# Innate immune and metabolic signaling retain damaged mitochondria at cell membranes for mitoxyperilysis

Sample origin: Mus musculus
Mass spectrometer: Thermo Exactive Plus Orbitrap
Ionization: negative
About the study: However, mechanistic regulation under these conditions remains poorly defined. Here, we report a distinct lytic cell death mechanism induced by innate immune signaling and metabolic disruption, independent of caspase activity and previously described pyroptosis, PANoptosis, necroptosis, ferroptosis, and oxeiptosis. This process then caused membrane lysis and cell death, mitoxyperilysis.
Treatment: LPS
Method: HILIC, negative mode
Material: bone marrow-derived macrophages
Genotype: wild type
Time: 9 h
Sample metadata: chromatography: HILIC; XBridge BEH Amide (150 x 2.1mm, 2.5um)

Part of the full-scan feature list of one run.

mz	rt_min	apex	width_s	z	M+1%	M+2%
556.277	9.90	8.2e4	9	-	-	-
114.936	9.90	6.2e4	24	-	-	-
356.104	9.90	5.7e4	9	-	-	-
195.811	9.90	5.7e4	65	-	-	-
290.105	9.90	4.2e4	12	-	-	-
481.257	9.94	9.9e5	10	1	22	-
181.051	9.94	2.6e5	53	-	-	-
733.488	9.94	2.6e5	38	-	-	-
353.118	9.94	2.3e5	12	1	19	-
221.800	9.94	2.2e5	57	-	-	-
134.047	9.94	2.0e5	52	-	-	-
706.469	9.94	1.6e5	31	1	48	-
820.566	9.94	1.5e5	12	1	45	-
389.094	9.94	1.3e5	12	-	-	-
255.114	9.94	1.3e5	17	-	-	-
295.076	9.94	9.2e4	10	-	-	-
356.219	9.94	6.6e4	10	-	-	-
764.527	9.94	6.4e4	10	-	-	-
400.101	9.94	5.5e4	29	-	-	-
280.622	9.94	5.3e4	10	-	-	-
173.829	9.94	4.4e4	22	-	-	-
130.013	9.98	1.6e5	12	-	-	-
792.535	9.98	1.2e5	12	-	-	-
766.543	9.98	1.2e5	10	1	74	-
144.045	9.98	6.4e4	55	-	-	-
152.939	9.98	5.3e4	22	-	-	-
136.892	10.02	1.1e6	38	-	-	-
169.992	10.02	5.5e5	29	-	-	-
794.551	10.02	4.6e5	10	1	43	25
279.111	10.02	1.4e5	12	-	-	-
726.547	10.02	1.3e5	12	1	38	-
241.083	10.02	1.2e5	19	-	-	-
818.595	10.02	1.1e5	12	1	57	-
101.007	10.02	9.8e4	24	-	-	-
137.892	10.02	7.8e4	75	-	-	-
698.516	10.02	7.7e4	10	-	-	-
138.020	10.02	6.6e4	99	-	-	-
780.572	10.02	6.3e4	14	-	-	-
143.005	10.02	6.2e4	10	-	-	-
124.972	10.02	4.6e4	53	-	-	-
